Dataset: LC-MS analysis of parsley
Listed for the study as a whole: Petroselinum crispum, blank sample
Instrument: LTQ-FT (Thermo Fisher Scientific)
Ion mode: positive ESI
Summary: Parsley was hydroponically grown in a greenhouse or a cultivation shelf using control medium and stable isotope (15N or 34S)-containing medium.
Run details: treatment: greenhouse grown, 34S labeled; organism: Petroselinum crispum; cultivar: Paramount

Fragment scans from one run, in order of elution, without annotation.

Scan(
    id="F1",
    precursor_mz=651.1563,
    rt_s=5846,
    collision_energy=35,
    mzs=np.array([271.1255, 433.2108, 475.0830, 501.0366, 509.3848, 519.1697, 565.1195, 632.4288]),
    intensities=np.array([100, 7, 3, 2, 3, 59, 6, 3])
)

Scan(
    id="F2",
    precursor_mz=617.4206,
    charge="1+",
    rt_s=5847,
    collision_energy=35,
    mzs=np.array([181.0865, 273.3048, 299.2785, 321.3723, 329.3608, 335.1976, 359.1736, 379.2814, 389.3508, 411.1626, 431.3112, 489.3422, 557.6880, 559.5336, 561.4573, 563.3950, 581.2786, 599.3133]),
    intensities=np.array([5, 6, 6, 8, 6, 6, 6, 7, 5, 5, 16, 6, 8, 9, 5, 6, 17, 100])
)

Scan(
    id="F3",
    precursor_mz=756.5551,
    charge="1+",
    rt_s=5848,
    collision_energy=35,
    mzs=np.array([377.1396, 378.4299, 406.2335, 419.3122, 478.4379, 485.9214, 495.9954, 500.4625, 512.0544, 558.3732, 573.7680, 591.4985, 605.4567, 615.4691, 634.4517, 656.8296, 737.6796, 738.6144]),
    intensities=np.array([8, 8, 14, 9, 70, 11, 50, 100, 17, 58, 13, 10, 14, 14, 14, 10, 38, 26])
)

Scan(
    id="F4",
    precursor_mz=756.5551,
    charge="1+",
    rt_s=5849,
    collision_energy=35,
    mzs=np.array([263.2318, 287.2286, 369.2124, 450.4810, 478.3680, 496.4961, 497.3959, 500.3762, 501.7489, 502.4106, 518.6187, 573.3792, 583.4727, 653.5408, 699.5643, 711.9924, 713.5068, 725.1897]),
    intensities=np.array([6, 8, 7, 7, 31, 100, 14, 79, 8, 5, 6, 10, 12, 5, 6, 11, 6, 6])
)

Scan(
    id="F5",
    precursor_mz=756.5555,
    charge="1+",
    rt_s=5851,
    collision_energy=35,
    mzs=np.array([347.0752, 465.5125, 478.4096, 496.5546, 500.3343, 528.7363, 539.4278, 551.4330, 557.4682, 558.4318, 574.3924, 615.1912, 634.2304, 639.5473, 647.3093, 685.4730, 720.4876, 737.6484]),
    intensities=np.array([9, 8, 29, 100, 93, 9, 8, 8, 15, 9, 18, 31, 23, 10, 25, 11, 13, 14])
)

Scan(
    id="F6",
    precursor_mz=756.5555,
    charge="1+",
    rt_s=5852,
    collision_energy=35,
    mzs=np.array([247.0172, 349.3538, 385.3110, 391.2884, 470.7345, 478.2784, 479.1656, 496.5411, 500.4169, 501.4625, 505.6663, 506.7183, 518.3190, 521.6383, 567.3130, 658.7929, 738.7906, 739.4252]),
    intensities=np.array([5, 6, 7, 8, 4, 39, 4, 91, 100, 27, 3, 10, 7, 5, 5, 6, 4, 4])
)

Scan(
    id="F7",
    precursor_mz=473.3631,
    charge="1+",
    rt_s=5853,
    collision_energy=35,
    mzs=np.array([143.0090, 199.1724, 201.2408, 205.1270, 215.1490, 221.1900, 249.0934, 261.2290, 267.1965, 301.1443, 357.2974, 369.2997, 375.3147, 397.3812, 417.2090, 419.3604, 437.3825, 455.3060]),
    intensities=np.array([3, 3, 7, 5, 6, 5, 3, 10, 5, 4, 5, 4, 12, 3, 3, 21, 100, 81])
)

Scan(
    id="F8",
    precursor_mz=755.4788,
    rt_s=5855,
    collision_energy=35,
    mzs=np.array([419.2396, 502.4241, 509.4802, 539.5068, 540.5300, 557.3583, 558.4488, 575.4504, 592.4129, 593.5147, 643.3582, 663.4604, 695.4088, 702.5497, 719.3247, 720.1519, 737.0016, 737.8017]),
    intensities=np.array([15, 16, 19, 28, 55, 100, 61, 39, 15, 28, 50, 15, 33, 19, 53, 29, 16, 18])
)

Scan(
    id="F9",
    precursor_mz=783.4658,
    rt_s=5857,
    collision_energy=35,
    mzs=np.array([221.1625, 233.0501, 234.9612, 265.0543, 279.1142, 280.0323, 308.9385, 322.9160, 323.9791, 367.2252, 411.0938, 543.0344, 544.3198, 585.1164, 586.1343, 746.6733, 747.7570, 765.6212]),
    intensities=np.array([3, 3, 20, 7, 19, 3, 7, 15, 4, 8, 4, 12, 3, 100, 20, 5, 3, 3])
)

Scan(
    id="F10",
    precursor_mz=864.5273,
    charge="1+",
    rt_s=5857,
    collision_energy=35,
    mzs=np.array([419.4327, 483.4828, 569.1247, 601.6859, 615.7607, 636.6159, 645.4020, 653.7451, 665.1811, 681.8159, 682.7253, 683.4366, 777.3910, 779.6871, 793.3447, 818.7847, 847.0153, 847.7054]),
    intensities=np.array([8, 7, 6, 10, 9, 5, 17, 5, 10, 5, 19, 11, 8, 6, 6, 6, 100, 9])
)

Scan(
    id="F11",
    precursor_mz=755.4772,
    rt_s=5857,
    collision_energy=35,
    mzs=np.array([335.3586, 377.3918, 387.1873, 465.7894, 539.6203, 557.3797, 558.3366, 575.3707, 576.5206, 592.2782, 593.2149, 642.9881, 695.4006, 719.4368, 720.7526, 725.5046, 736.2924, 737.2662]),
    intensities=np.array([11, 13, 11, 13, 25, 100, 48, 20, 21, 19, 30, 33, 13, 18, 11, 11, 14, 15])
)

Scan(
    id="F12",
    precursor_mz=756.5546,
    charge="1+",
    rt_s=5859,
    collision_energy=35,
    mzs=np.array([281.1264, 479.3514, 481.0201, 481.6793, 496.4641, 497.3348, 500.3643, 501.4283, 502.5576, 507.9094, 519.3513, 524.3154, 574.3925, 603.5854, 670.7729, 684.1872, 739.8160, 740.8140]),
    intensities=np.array([13, 32, 100, 22, 49, 31, 16, 57, 67, 16, 96, 18, 23, 12, 13, 30, 30, 15])
)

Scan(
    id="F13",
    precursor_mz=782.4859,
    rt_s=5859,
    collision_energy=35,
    mzs=np.array([221.2285, 235.0469, 265.0043, 278.8506, 309.1889, 323.1935, 366.9969, 411.0189, 502.5109, 520.5620, 543.0108, 585.1594, 669.4318, 722.4697, 746.4079, 747.0320, 764.6307, 765.3513]),
    intensities=np.array([3, 19, 6, 23, 8, 7, 9, 8, 3, 3, 11, 100, 4, 4, 4, 7, 5, 2])
)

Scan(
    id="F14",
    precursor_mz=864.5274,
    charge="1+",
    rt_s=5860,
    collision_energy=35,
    mzs=np.array([315.1892, 329.3964, 386.0499, 426.3255, 432.7761, 521.2751, 523.2679, 551.4641, 601.7817, 609.2607, 665.0703, 683.1732, 693.7097, 702.5361, 743.3298, 829.2554, 841.2464, 846.9868]),
    intensities=np.array([5, 9, 4, 5, 5, 8, 6, 7, 10, 6, 5, 19, 4, 4, 38, 9, 4, 100])
)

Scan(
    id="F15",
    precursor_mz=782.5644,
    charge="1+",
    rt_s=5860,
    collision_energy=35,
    mzs=np.array([235.0543, 278.9486, 311.1934, 322.9844, 324.2585, 365.1552, 367.1097, 387.3888, 411.0609, 428.7300, 585.0958, 586.2995, 587.2630, 643.5118, 741.6672, 748.5247, 752.1205, 766.7115]),
    intensities=np.array([14, 16, 9, 18, 7, 6, 11, 27, 7, 6, 66, 52, 79, 100, 9, 16, 7, 9])
)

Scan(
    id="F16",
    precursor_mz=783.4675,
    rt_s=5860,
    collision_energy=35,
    mzs=np.array([234.8783, 262.9347, 265.0961, 278.8616, 280.0309, 308.9345, 322.9994, 352.7672, 367.0520, 410.9697, 520.1485, 521.0253, 543.0216, 585.1959, 586.2086, 746.2914, 747.5151, 748.2528]),
    intensities=np.array([19, 5, 5, 28, 12, 7, 20, 4, 11, 5, 6, 5, 9, 100, 48, 4, 7, 4])
)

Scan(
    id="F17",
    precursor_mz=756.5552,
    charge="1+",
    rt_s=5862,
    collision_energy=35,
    mzs=np.array([379.1234, 460.1074, 478.5563, 481.2645, 496.3974, 497.3661, 501.3970, 502.2189, 508.5912, 519.4177, 559.5208, 568.3389, 592.4073, 645.7350, 698.5933, 699.9373, 740.5587, 741.6419]),
    intensities=np.array([12, 16, 29, 64, 57, 40, 15, 29, 24, 100, 15, 19, 14, 19, 31, 12, 35, 13])
)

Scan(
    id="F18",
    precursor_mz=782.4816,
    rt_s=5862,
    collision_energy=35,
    mzs=np.array([221.0512, 234.9636, 262.8556, 265.0186, 279.0089, 309.0896, 321.1122, 323.0604, 367.1401, 410.9119, 502.5056, 520.4752, 543.0099, 584.3444, 585.0823, 722.2651, 746.7662, 764.8206]),
    intensities=np.array([2, 19, 3, 6, 20, 7, 3, 11, 10, 4, 3, 3, 7, 8, 100, 3, 13, 3])
)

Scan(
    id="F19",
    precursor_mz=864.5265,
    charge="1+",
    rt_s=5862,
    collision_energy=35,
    mzs=np.array([329.0620, 391.3992, 396.3240, 417.2484, 520.6717, 551.3561, 553.6587, 601.7205, 619.6602, 645.8344, 665.0766, 676.0014, 683.2742, 734.5085, 743.1767, 828.5202, 846.4913, 847.1732]),
    intensities=np.array([7, 6, 6, 8, 6, 6, 5, 7, 11, 16, 29, 6, 51, 5, 39, 5, 30, 100])
)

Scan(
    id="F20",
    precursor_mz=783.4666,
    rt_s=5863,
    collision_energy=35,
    mzs=np.array([235.2044, 265.1115, 278.8486, 280.0435, 309.1127, 323.0555, 366.9773, 410.9469, 412.0190, 502.3676, 520.4907, 542.9753, 544.0299, 585.1586, 586.1295, 746.6473, 747.5461, 765.0547]),
    intensities=np.array([12, 6, 24, 6, 6, 10, 13, 7, 8, 6, 4, 9, 6, 100, 31, 7, 6, 5])
)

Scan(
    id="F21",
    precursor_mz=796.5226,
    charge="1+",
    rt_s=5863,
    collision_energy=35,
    mzs=np.array([262.0058, 269.1581, 287.0660, 447.4691, 452.2269, 528.5953, 543.5228, 557.2007, 633.4061, 646.0995, 650.3280, 680.4128, 684.8209, 699.4438, 724.1070, 737.3074, 760.3510, 784.4310]),
    intensities=np.array([15, 11, 9, 13, 9, 15, 10, 15, 10, 17, 13, 15, 20, 12, 12, 100, 13, 16])
)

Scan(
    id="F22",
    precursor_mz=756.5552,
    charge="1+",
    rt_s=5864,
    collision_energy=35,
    mzs=np.array([268.8766, 294.9752, 386.4651, 419.2795, 478.4500, 479.4575, 481.2200, 496.2984, 497.5125, 502.4965, 519.5691, 555.5161, 574.5411, 617.4105, 683.6561, 714.5865, 726.3831, 740.5820]),
    intensities=np.array([10, 10, 11, 16, 17, 9, 100, 20, 16, 13, 11, 9, 17, 12, 10, 17, 15, 16])
)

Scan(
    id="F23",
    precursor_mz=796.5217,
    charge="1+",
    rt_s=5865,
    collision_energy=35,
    mzs=np.array([310.2337, 446.3662, 487.4819, 501.0861, 550.3008, 572.6393, 581.4533, 585.5851, 616.5749, 634.3515, 662.5458, 696.3128, 704.7982, 736.2241, 737.3871, 750.1636, 760.8243, 778.5020]),
    intensities=np.array([5, 8, 8, 7, 9, 7, 11, 7, 6, 7, 6, 5, 10, 15, 100, 22, 12, 10])
)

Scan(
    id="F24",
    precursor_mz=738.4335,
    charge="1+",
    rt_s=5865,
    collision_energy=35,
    mzs=np.array([221.1332, 235.0757, 264.9482, 277.0964, 278.9689, 308.9487, 322.9554, 367.1396, 411.0316, 455.0355, 499.1017, 540.3979, 541.1758, 596.4308, 597.5808, 702.1460, 702.9879, 719.3492]),
    intensities=np.array([4, 20, 5, 3, 14, 7, 11, 15, 4, 3, 10, 5, 100, 14, 4, 4, 8, 3])
)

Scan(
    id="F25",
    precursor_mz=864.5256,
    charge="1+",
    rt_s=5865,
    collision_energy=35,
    mzs=np.array([263.2201, 311.1956, 338.3697, 471.1060, 513.4622, 553.9522, 581.4182, 619.1092, 635.5996, 666.0491, 684.2173, 711.5395, 729.9795, 744.3422, 822.2266, 833.6413, 847.4438, 848.2520]),
    intensities=np.array([7, 6, 5, 14, 8, 5, 6, 5, 6, 10, 37, 5, 5, 13, 6, 6, 12, 100])
)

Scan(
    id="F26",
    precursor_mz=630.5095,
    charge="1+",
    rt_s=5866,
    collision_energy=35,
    mzs=np.array([241.0416, 277.1939, 333.3596, 335.3879, 337.2637, 351.3925, 373.0215, 503.4747, 531.5467, 543.5854, 595.4976, 612.4793, 613.5560]),
    intensities=np.array([3, 2, 3, 19, 4, 2, 2, 4, 2, 3, 20, 14, 100])
)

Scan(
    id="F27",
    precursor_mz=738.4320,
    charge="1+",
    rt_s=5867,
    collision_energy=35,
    mzs=np.array([221.0758, 235.0177, 263.0320, 264.9040, 277.1248, 279.0199, 309.0279, 323.0179, 352.8158, 366.9362, 410.9918, 498.9462, 541.0700, 596.4379, 597.4371, 702.7766, 719.5773]),
    intensities=np.array([5, 19, 3, 7, 2, 17, 6, 10, 2, 8, 2, 11, 100, 12, 3, 8, 3])
)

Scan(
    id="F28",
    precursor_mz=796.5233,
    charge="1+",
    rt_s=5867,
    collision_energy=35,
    mzs=np.array([376.4393, 483.3706, 491.5116, 509.9811, 523.1959, 550.9762, 552.0623, 568.2847, 581.7035, 586.7094, 599.3618, 634.6105, 660.3144, 736.0795, 736.6811, 737.4492, 756.3676, 778.4714]),
    intensities=np.array([14, 23, 15, 14, 17, 15, 19, 21, 23, 14, 29, 26, 17, 21, 14, 100, 14, 19])
)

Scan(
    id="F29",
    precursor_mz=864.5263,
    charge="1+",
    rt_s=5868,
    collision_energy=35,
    mzs=np.array([353.3647, 371.4529, 416.5065, 432.2621, 502.5906, 546.6083, 567.1486, 585.1819, 603.0994, 666.0747, 683.7089, 684.3929, 734.7352, 744.3264, 804.6595, 805.4824, 819.3806, 848.2014]),
    intensities=np.array([3, 3, 3, 3, 3, 5, 4, 4, 11, 8, 13, 8, 3, 14, 3, 5, 9, 100])
)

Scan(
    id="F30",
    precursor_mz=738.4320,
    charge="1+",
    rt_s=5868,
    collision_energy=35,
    mzs=np.array([221.1386, 235.0484, 236.0428, 264.9423, 278.9354, 279.9869, 309.0484, 322.9097, 324.0711, 366.9617, 368.0404, 410.9451, 498.9148, 500.0157, 541.1138, 542.1379, 703.2055, 721.6376]),
    intensities=np.array([3, 20, 4, 6, 19, 3, 5, 14, 3, 9, 4, 5, 11, 5, 100, 37, 7, 4])
)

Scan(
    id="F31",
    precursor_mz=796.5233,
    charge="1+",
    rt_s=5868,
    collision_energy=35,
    mzs=np.array([283.2857, 296.9111, 305.0368, 325.1731, 353.2448, 496.8517, 509.2346, 510.6627, 547.1115, 581.4918, 633.6512, 634.6061, 702.5209, 713.7759, 738.4014, 748.3255, 753.4470, 779.5431]),
    intensities=np.array([32, 31, 39, 26, 29, 44, 99, 91, 100, 54, 48, 31, 28, 39, 75, 42, 32, 82])
)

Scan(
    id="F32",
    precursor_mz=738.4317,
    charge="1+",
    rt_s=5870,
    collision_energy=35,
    mzs=np.array([221.0879, 233.1335, 235.0089, 264.9709, 277.0547, 278.9228, 308.9573, 321.1647, 323.0941, 352.9813, 367.0275, 411.0786, 499.1018, 541.0934, 596.5021, 702.3005, 702.9589]),
    intensities=np.array([4, 2, 21, 5, 2, 17, 7, 2, 11, 3, 10, 3, 10, 100, 7, 2, 7])
)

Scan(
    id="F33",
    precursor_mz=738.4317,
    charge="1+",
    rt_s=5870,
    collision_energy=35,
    mzs=np.array([221.1484, 235.0033, 264.9695, 277.1003, 278.9445, 309.1238, 321.1448, 322.9152, 366.9812, 411.0430, 455.0248, 499.0561, 541.1306, 542.1287, 702.9725, 720.7874]),
    intensities=np.array([3, 19, 6, 2, 14, 6, 2, 10, 14, 4, 2, 8, 100, 20, 8, 2])
)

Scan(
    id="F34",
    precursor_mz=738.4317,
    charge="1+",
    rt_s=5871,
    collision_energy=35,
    mzs=np.array([223.0425, 235.0033, 236.1467, 279.0065, 279.9348, 281.1754, 309.1387, 311.0372, 322.8018, 325.2029, 366.9919, 498.8950, 541.1093, 542.1591, 543.1029, 703.6112, 704.4999, 722.4379]),
    intensities=np.array([7, 26, 8, 28, 12, 9, 8, 11, 19, 8, 18, 12, 100, 83, 71, 7, 12, 11])
)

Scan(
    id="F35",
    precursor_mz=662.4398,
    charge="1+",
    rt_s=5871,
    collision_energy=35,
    mzs=np.array([241.1273, 521.4772]),
    intensities=np.array([7, 100])
)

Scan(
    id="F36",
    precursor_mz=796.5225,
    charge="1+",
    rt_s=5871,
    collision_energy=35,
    mzs=np.array([437.3480, 481.4586, 491.5548, 500.4940, 502.5279, 507.1362, 591.4059, 623.4122, 649.4828, 693.4542, 717.7651, 735.6149, 736.9959, 738.3791, 751.7324, 756.6265, 757.2286, 782.1916]),
    intensities=np.array([14, 21, 16, 50, 30, 25, 14, 16, 16, 35, 14, 15, 14, 100, 25, 34, 14, 17])
)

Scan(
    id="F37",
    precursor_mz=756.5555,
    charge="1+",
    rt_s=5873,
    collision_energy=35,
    mzs=np.array([267.1607, 273.1867, 276.9843, 307.0965, 389.0983, 392.3093, 422.1342, 478.4400, 496.3068, 500.4102, 518.3640, 555.4105, 557.8101, 573.5550, 575.8112, 691.9244, 725.7934, 738.6526]),
    intensities=np.array([8, 8, 9, 7, 8, 9, 18, 47, 94, 100, 19, 16, 11, 21, 17, 8, 9, 9])
)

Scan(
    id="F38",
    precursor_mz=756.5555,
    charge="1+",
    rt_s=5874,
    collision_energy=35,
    mzs=np.array([323.1932, 478.4733, 479.3083, 496.3527, 497.3250, 500.3000, 501.2499, 518.3936, 525.1019, 569.3926, 595.0608, 617.3521, 623.3540, 626.5720, 668.1265, 697.3702, 725.3460, 739.7684]),
    intensities=np.array([9, 21, 7, 92, 22, 100, 18, 15, 5, 7, 7, 5, 12, 10, 6, 15, 11, 9])
)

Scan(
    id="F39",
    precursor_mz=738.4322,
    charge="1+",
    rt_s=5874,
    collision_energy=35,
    mzs=np.array([221.1265, 233.1297, 234.9909, 265.0786, 278.8925, 309.0412, 323.0746, 352.9949, 367.0052, 410.9984, 499.0184, 541.0995, 542.1524, 702.2421, 702.9783]),
    intensities=np.array([3, 2, 20, 6, 18, 8, 9, 2, 14, 3, 9, 100, 17, 3, 7])
)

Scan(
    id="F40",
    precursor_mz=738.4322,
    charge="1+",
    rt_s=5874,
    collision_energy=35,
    mzs=np.array([234.9820, 235.9856, 237.0817, 278.9606, 279.9579, 281.0752, 309.1475, 323.0300, 325.0763, 367.0824, 367.9879, 499.0467, 500.0219, 541.2021, 542.1107, 543.1984, 703.8182, 704.9247]),
    intensities=np.array([29, 12, 13, 26, 11, 10, 12, 15, 10, 15, 9, 14, 13, 98, 100, 80, 19, 17])
)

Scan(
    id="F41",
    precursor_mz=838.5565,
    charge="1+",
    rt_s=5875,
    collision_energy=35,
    mzs=np.array([263.2196, 313.3111, 331.1484, 337.3869, 467.2139, 539.7877, 541.3367, 565.3010, 575.5718, 576.8914, 577.6310, 591.8176, 594.6068, 600.0651, 610.2233, 778.6030, 803.4733, 821.1888]),
    intensities=np.array([8, 100, 6, 38, 4, 7, 65, 31, 77, 5, 7, 3, 4, 4, 4, 4, 18, 18])
)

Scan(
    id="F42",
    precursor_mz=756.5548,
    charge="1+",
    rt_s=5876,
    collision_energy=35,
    mzs=np.array([267.2321, 419.2242, 478.5110, 479.3725, 496.4044, 500.3758, 518.3350, 532.6184, 573.6151, 592.4755, 593.7050, 594.4118, 599.0720, 600.5103, 643.4133, 663.4615, 674.3005, 725.1202]),
    intensities=np.array([5, 7, 55, 14, 100, 95, 15, 4, 14, 8, 6, 24, 8, 11, 11, 15, 4, 7])
)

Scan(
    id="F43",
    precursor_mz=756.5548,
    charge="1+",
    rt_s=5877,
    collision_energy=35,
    mzs=np.array([377.4101, 437.9581, 478.4336, 479.2221, 496.4413, 500.3200, 501.6566, 518.3710, 529.2741, 556.2692, 566.3023, 573.3387, 574.4900, 587.3886, 590.5038, 616.2867, 645.6908, 738.4368]),
    intensities=np.array([6, 9, 61, 11, 72, 100, 12, 19, 7, 7, 5, 22, 6, 5, 5, 6, 8, 7])
)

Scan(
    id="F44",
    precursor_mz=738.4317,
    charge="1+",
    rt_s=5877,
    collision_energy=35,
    mzs=np.array([234.9197, 235.9943, 279.0915, 280.0147, 281.0360, 309.1490, 310.1970, 322.9704, 324.0647, 366.9235, 368.1525, 499.0709, 500.0291, 541.1455, 542.1194, 543.1343, 704.1375, 704.9367]),
    intensities=np.array([31, 11, 18, 9, 5, 5, 7, 17, 9, 11, 5, 9, 10, 85, 100, 38, 15, 9])
)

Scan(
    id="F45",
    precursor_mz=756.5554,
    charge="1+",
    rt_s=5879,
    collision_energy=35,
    mzs=np.array([367.3427, 380.9648, 385.0974, 447.4971, 478.4173, 496.3098, 500.5300, 518.6869, 531.5417, 583.4637, 585.3380, 593.1608, 615.5554, 626.3682, 643.4905, 644.6406, 687.4122, 738.7889]),
    intensities=np.array([13, 7, 7, 9, 43, 100, 69, 6, 6, 13, 7, 10, 18, 6, 10, 6, 18, 8])
)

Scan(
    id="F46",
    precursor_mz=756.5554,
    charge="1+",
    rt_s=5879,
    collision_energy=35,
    mzs=np.array([271.2645, 361.3680, 387.0255, 441.3553, 442.3015, 456.6539, 478.4769, 479.7135, 496.4694, 497.5787, 500.3627, 501.2809, 514.4001, 518.3631, 531.7899, 610.7879, 628.2561, 738.5546]),
    intensities=np.array([3, 3, 4, 4, 3, 5, 54, 5, 100, 12, 72, 9, 4, 9, 3, 6, 5, 4])
)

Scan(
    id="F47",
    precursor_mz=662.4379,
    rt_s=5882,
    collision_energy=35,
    mzs=np.array([241.2239, 521.4331]),
    intensities=np.array([8, 100])
)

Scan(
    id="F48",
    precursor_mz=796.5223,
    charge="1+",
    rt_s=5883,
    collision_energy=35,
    mzs=np.array([411.3415, 441.2635, 471.3409, 477.5614, 504.5442, 505.5999, 510.2015, 520.6248, 575.5115, 627.5212, 735.5465, 737.1415, 737.9668, 738.5984, 748.8489, 751.8790, 753.4869, 779.7376]),
    intensities=np.array([17, 20, 14, 26, 16, 15, 18, 16, 15, 19, 14, 41, 100, 25, 15, 15, 42, 60])
)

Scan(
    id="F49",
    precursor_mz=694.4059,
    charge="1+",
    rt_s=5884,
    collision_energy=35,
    mzs=np.array([221.1267, 235.0557, 263.1157, 264.9922, 278.8993, 308.9753, 321.0822, 322.6744, 323.2826, 367.0941, 455.0757, 496.5025, 497.1859, 658.2265, 659.0672, 663.4461, 675.9543, 676.7195]),
    intensities=np.array([5, 26, 3, 7, 14, 11, 3, 5, 9, 4, 9, 7, 100, 6, 10, 12, 3, 3])
)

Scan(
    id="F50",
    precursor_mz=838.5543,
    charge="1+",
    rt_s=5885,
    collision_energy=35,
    mzs=np.array([263.1154, 313.3624, 337.3084, 467.2952, 508.0200, 539.3114, 541.3808, 565.2661, 575.4653, 576.1037, 577.3582, 594.6605, 599.9493, 610.0201, 785.5278, 803.4598, 821.0652, 821.6896]),
    intensities=np.array([5, 100, 55, 7, 4, 7, 67, 45, 88, 3, 12, 3, 3, 6, 5, 25, 8, 4])
)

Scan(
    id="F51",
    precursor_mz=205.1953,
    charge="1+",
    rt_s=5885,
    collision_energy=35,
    mzs=np.array([80.9321, 94.9218, 107.0271, 108.9784, 121.0585, 122.9684, 135.0181, 149.0583, 163.0452, 177.0864]),
    intensities=np.array([8, 23, 7, 36, 32, 100, 45, 98, 12, 3])
)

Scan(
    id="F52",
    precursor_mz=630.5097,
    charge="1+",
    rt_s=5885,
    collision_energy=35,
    mzs=np.array([259.2384, 333.2481, 335.3770, 436.2486, 489.2466, 539.3184, 542.5611, 595.4429, 612.0219, 613.4743]),
    intensities=np.array([3, 3, 14, 3, 4, 4, 2, 11, 3, 100])
)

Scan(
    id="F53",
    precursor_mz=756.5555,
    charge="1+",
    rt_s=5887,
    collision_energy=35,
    mzs=np.array([371.3525, 374.2894, 438.5323, 478.5331, 479.3467, 496.6691, 497.4080, 501.3219, 502.4840, 503.2850, 507.8564, 531.7118, 576.0126, 628.2772, 666.5395, 700.3768, 739.6053, 740.3792]),
    intensities=np.array([42, 37, 21, 79, 88, 96, 100, 90, 35, 21, 22, 31, 29, 26, 24, 29, 59, 35])
)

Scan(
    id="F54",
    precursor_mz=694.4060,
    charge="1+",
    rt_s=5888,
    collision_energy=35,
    mzs=np.array([221.0713, 235.0415, 263.0140, 265.1170, 279.1131, 309.0914, 323.0485, 367.0123, 411.1093, 412.7836, 454.9486, 497.2354, 657.9676, 658.9673, 663.4542, 676.7232]),
    intensities=np.array([6, 24, 2, 5, 12, 8, 14, 6, 2, 2, 11, 100, 3, 11, 6, 2])
)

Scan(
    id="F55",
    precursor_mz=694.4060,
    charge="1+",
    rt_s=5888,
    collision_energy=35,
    mzs=np.array([221.1021, 234.9657, 265.0653, 278.9324, 309.0377, 310.0710, 322.9616, 323.9449, 365.0836, 367.0275, 411.1306, 455.0443, 456.1104, 497.1167, 498.3000, 658.8680, 660.0107, 663.3802]),
    intensities=np.array([3, 20, 4, 11, 8, 2, 13, 2, 2, 5, 2, 9, 2, 100, 18, 15, 4, 6])
)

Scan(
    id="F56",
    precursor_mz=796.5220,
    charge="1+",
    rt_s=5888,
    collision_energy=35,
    mzs=np.array([285.1198, 310.9547, 357.3196, 487.4387, 519.3305, 533.6832, 581.3760, 628.9299, 634.3349, 636.5739, 638.5917, 664.9391, 735.5505, 736.3074, 737.3294, 756.5102, 761.2181, 778.3243]),
    intensities=np.array([5, 6, 6, 6, 11, 6, 6, 5, 14, 5, 16, 10, 10, 8, 100, 6, 5, 9])
)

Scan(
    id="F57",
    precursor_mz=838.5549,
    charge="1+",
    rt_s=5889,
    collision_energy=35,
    mzs=np.array([313.3285, 331.1775, 337.1760, 339.3198, 389.3960, 456.5255, 467.1082, 539.4069, 541.2484, 564.7415, 565.3939, 575.4944, 577.5762, 593.3210, 682.1944, 803.4152, 820.1698, 821.3754]),
    intensities=np.array([100, 8, 41, 6, 3, 2, 10, 7, 74, 7, 36, 70, 6, 8, 3, 19, 3, 10])
)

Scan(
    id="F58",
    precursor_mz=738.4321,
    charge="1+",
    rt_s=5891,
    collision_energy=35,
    mzs=np.array([221.0963, 234.8898, 263.1865, 265.0705, 278.8690, 309.1057, 321.0122, 322.9831, 352.9152, 367.0454, 410.9428, 498.9807, 541.0787, 596.4796, 597.3517, 702.2665, 702.9732]),
    intensities=np.array([4, 18, 3, 6, 18, 10, 2, 13, 3, 10, 3, 12, 100, 14, 2, 5, 4])
)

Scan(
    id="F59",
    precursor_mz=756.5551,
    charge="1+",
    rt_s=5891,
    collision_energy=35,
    mzs=np.array([358.2808, 369.0760, 478.4734, 479.2952, 496.2351, 497.6022, 498.4490, 500.3446, 501.2641, 502.2471, 516.1541, 553.5466, 558.5075, 563.4708, 655.5084, 713.8619, 714.7609, 739.8802]),
    intensities=np.array([22, 21, 16, 17, 35, 100, 63, 48, 99, 27, 19, 19, 20, 18, 17, 27, 46, 94])
)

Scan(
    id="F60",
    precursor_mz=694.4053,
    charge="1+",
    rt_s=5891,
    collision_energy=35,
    mzs=np.array([221.1352, 234.9816, 265.0100, 278.8836, 309.0380, 322.9504, 352.9327, 367.0403, 410.9780, 454.9504, 497.1053, 498.2170, 658.8721, 663.2452, 676.9112]),
    intensities=np.array([4, 22, 6, 11, 8, 9, 2, 5, 3, 12, 100, 13, 13, 3, 3])
)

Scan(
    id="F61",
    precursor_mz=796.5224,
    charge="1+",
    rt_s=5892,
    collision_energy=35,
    mzs=np.array([278.7831, 417.5132, 457.2231, 501.3337, 508.4764, 535.1727, 582.8153, 612.4994, 613.3145, 616.5743, 634.2932, 661.5832, 735.2902, 736.7401, 737.4941, 743.4920, 761.1782, 778.3196]),
    intensities=np.array([12, 13, 12, 12, 14, 14, 12, 8, 7, 10, 7, 9, 12, 42, 100, 20, 10, 26])
)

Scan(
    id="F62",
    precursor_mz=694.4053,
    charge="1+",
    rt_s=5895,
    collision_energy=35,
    mzs=np.array([221.1372, 234.9250, 264.9767, 278.9266, 309.1233, 322.9919, 352.7557, 367.1034, 410.9767, 412.9091, 454.9702, 497.0535, 498.1661, 658.0297, 658.8557]),
    intensities=np.array([3, 19, 5, 10, 8, 13, 2, 5, 2, 2, 11, 100, 5, 3, 12])
)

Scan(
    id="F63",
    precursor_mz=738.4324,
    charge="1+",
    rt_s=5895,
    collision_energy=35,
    mzs=np.array([221.1201, 235.0208, 263.0429, 265.1105, 279.0722, 309.0771, 322.9162, 352.8838, 367.0814, 411.0146, 493.4852, 498.9912, 540.6362, 541.2700, 596.3455, 597.4277, 702.9227, 719.3908]),
    intensities=np.array([5, 23, 3, 5, 22, 7, 10, 4, 12, 3, 3, 11, 35, 100, 42, 5, 11, 3])
)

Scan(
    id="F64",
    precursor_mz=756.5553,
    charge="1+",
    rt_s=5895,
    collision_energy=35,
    mzs=np.array([410.7031, 412.7518, 425.3124, 479.4776, 496.2665, 497.5148, 498.7075, 501.4648, 502.7095, 552.3148, 554.7424, 592.4587, 595.4847, 601.3755, 627.4109, 648.9435, 715.5836, 740.8450]),
    intensities=np.array([19, 17, 11, 18, 39, 66, 14, 100, 19, 17, 24, 19, 13, 19, 36, 11, 11, 21])
)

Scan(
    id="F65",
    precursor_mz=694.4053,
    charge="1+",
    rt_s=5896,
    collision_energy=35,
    mzs=np.array([234.9490, 236.0987, 279.1010, 280.0725, 309.1089, 310.0052, 311.0667, 323.0731, 323.9996, 367.2468, 454.9214, 456.0576, 497.1218, 498.1058, 499.1650, 659.0456, 659.7675, 660.8146]),
    intensities=np.array([29, 14, 13, 12, 8, 7, 7, 15, 7, 7, 13, 10, 100, 95, 51, 6, 14, 19])
)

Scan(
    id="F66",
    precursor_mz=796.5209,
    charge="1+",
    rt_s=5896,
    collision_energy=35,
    mzs=np.array([295.1068, 367.0960, 385.0862, 492.5980, 502.6516, 530.3777, 541.5857, 565.3840, 573.1810, 629.5054, 632.4495, 634.3310, 722.7256, 736.6806, 737.4742, 738.5961, 756.5786, 778.7018]),
    intensities=np.array([10, 14, 9, 14, 12, 11, 9, 9, 20, 20, 25, 15, 25, 22, 100, 14, 23, 21])
)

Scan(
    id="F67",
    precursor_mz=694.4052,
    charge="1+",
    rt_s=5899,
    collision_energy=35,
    mzs=np.array([221.1516, 234.8966, 235.9834, 237.1566, 267.1561, 278.8670, 309.8330, 310.9791, 322.9818, 323.9659, 455.1276, 456.0347, 457.0632, 497.0335, 498.1554, 499.1205, 659.4324, 660.6238]),
    intensities=np.array([7, 38, 13, 8, 7, 13, 8, 12, 16, 8, 8, 10, 8, 100, 90, 93, 11, 23])
)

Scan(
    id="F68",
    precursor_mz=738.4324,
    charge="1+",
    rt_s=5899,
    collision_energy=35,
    mzs=np.array([221.0805, 235.0105, 265.1566, 278.9422, 309.1103, 323.1016, 366.9694, 410.8750, 493.3785, 498.9158, 540.5737, 541.2010, 595.6823, 596.4702, 597.5102, 702.2701, 703.0298, 719.8201]),
    intensities=np.array([7, 17, 5, 18, 9, 11, 11, 4, 3, 13, 10, 100, 12, 51, 12, 4, 7, 5])
)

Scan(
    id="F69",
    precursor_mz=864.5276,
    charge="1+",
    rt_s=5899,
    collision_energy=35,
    mzs=np.array([465.6791, 483.3312, 501.4659, 519.2342, 530.7462, 601.7619, 629.4205, 647.5630, 665.1698, 667.1254, 682.9731, 743.1678, 775.4016, 779.8041, 811.2484, 829.1575, 846.5042, 847.2247]),
    intensities=np.array([6, 5, 16, 8, 4, 14, 4, 14, 35, 4, 94, 4, 6, 5, 9, 18, 33, 100])
)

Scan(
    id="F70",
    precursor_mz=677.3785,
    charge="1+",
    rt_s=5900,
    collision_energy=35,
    mzs=np.array([263.1038, 318.3603, 363.8752, 371.1949, 403.6976, 420.8182, 437.5297, 476.8726, 505.2412, 508.1062, 521.2316, 547.2661, 581.4045, 589.7583, 617.4645, 618.7184, 659.4078, 660.4220]),
    intensities=np.array([34, 28, 36, 26, 29, 29, 27, 26, 27, 32, 23, 33, 27, 69, 77, 23, 100, 23])
)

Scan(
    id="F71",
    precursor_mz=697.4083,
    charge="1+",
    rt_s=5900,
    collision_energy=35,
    mzs=np.array([235.0743, 235.9798, 236.9276, 268.0240, 279.0316, 280.2364, 311.0698, 323.0700, 324.1346, 455.9371, 497.1544, 498.0925, 499.1327, 500.1286, 599.6415, 661.0097, 662.0246, 679.3414]),
    intensities=np.array([20, 24, 11, 14, 13, 10, 17, 18, 14, 14, 56, 100, 67, 65, 15, 22, 22, 19])
)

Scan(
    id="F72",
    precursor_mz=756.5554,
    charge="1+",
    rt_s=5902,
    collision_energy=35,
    mzs=np.array([383.0502, 478.2968, 479.3899, 495.0778, 496.3356, 497.5057, 500.2233, 501.4573, 511.5593, 518.2621, 573.6478, 574.5472, 695.0283, 696.7110, 698.0319, 725.0115, 725.6404, 739.7751]),
    intensities=np.array([6, 43, 16, 9, 100, 14, 63, 21, 9, 10, 26, 15, 9, 8, 9, 11, 10, 18])
)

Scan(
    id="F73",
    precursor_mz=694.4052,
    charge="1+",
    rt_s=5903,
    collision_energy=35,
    mzs=np.array([223.1227, 234.9133, 235.9727, 237.0959, 278.9744, 310.0523, 311.0582, 323.0364, 324.0119, 325.0547, 455.0587, 456.1552, 457.1326, 497.0458, 498.1132, 499.1969, 659.9723, 660.9589]),
    intensities=np.array([7, 31, 10, 15, 16, 7, 11, 23, 9, 8, 10, 8, 8, 100, 81, 94, 9, 29])
)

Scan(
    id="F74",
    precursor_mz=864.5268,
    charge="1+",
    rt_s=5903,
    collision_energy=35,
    mzs=np.array([465.5538, 483.1955, 501.3596, 518.8029, 519.4327, 520.0791, 587.3294, 601.5605, 632.6776, 647.1511, 665.2350, 676.6316, 683.0368, 683.7916, 743.2433, 828.9677, 846.1632, 847.0957]),
    intensities=np.array([4, 6, 17, 6, 6, 3, 4, 6, 4, 5, 16, 4, 93, 4, 6, 15, 10, 100])
)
